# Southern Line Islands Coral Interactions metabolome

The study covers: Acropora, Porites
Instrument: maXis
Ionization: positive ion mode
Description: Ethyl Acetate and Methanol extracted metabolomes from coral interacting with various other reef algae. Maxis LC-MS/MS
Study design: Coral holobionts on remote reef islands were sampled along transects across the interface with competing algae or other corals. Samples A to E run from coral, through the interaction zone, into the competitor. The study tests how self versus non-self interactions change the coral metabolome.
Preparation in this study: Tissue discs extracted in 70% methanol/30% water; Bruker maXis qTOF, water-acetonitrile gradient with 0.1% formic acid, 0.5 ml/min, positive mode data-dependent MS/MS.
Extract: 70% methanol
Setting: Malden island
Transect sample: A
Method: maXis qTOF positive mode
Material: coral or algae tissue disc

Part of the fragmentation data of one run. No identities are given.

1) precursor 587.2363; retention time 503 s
INTENSE [above 50% of base peak]: 421.256 422.256 585.408 543.242 544.243 530.341 420.285 481.202 418.223 529.214 260.126 249.188 307.154 360.125

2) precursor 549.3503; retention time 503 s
INTENSE [above 50% of base peak]: 549.344 | MODERATE [15-50%]: 378.236 547.367 336.181 547.286 264.132 437.207 322.167 546.422 276.152 277.149 225.075 392.241 489.333

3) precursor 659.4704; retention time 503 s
INTENSE [above 50% of base peak]: 117.092 277.169 614.508 | MODERATE [15-50%]: 449.298 166.126 363.157 657.458 659.466 223.183 244.159 598.402 181.121 408.306 132.096

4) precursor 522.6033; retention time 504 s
INTENSE [above 50% of base peak]: 522.596 | MODERATE [15-50%]: 485.185 520.400 431.337 407.317 109.105 178.125 100.082 270.316 191.173 215.137 143.085 221.101 108.045

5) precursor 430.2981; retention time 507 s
INTENSE [above 50% of base peak]: 318.166 430.292 371.225 | MODERATE [15-50%]: 139.074 374.237 133.089 321.238 217.162 369.208 375.242 428.326 123.116 373.305 167.142

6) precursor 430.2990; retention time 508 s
INTENSE [above 50% of base peak]: 430.293 318.169 | FAINT [below 15%]: 319.171 371.231 128.146 312.156 160.047 123.083 414.337 224.187 299.705 373.240 102.062 328.163

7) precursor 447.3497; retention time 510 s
INTENSE [above 50% of base peak]: 445.332 389.263 445.258 159.031 | MODERATE [15-50%]: 377.245 305.125 136.125 403.207 219.037 109.107 181.068 193.082 175.116 149.095

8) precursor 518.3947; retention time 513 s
INTENSE [above 50% of base peak]: 371.228 | MODERATE [15-50%]: 516.331 390.238 515.290 516.374 515.370 516.445 494.268 389.238 291.183 358.737 442.490 327.734 440.324

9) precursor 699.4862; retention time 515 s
INTENSE [above 50% of base peak]: 699.476 | MODERATE [15-50%]: 271.811 389.234 360.771 264.811 240.882 274.907 372.094 177.112 425.244 629.417 108.084 283.155 351.210

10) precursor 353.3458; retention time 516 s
INTENSE [above 50% of base peak]: 95.088 351.171 114.032 121.068 109.099 151.145 | MODERATE [15-50%]: 123.040 133.093 119.053 157.015 192.994 134.071 137.137 181.086

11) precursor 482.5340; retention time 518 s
INTENSE [above 50% of base peak]: 482.530 | MODERATE [15-50%]: 258.284 464.521 254.288 251.119 233.116 226.256 324.833 228.848 258.109 123.118 480.516 | FAINT [below 15%]: 153.087 268.283

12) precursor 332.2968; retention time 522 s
INTENSE [above 50% of base peak]: 105.072 275.132 134.089 255.136 99.043 111.084 131.089 191.088 151.152 263.130 277.215 117.066 135.119 136.041
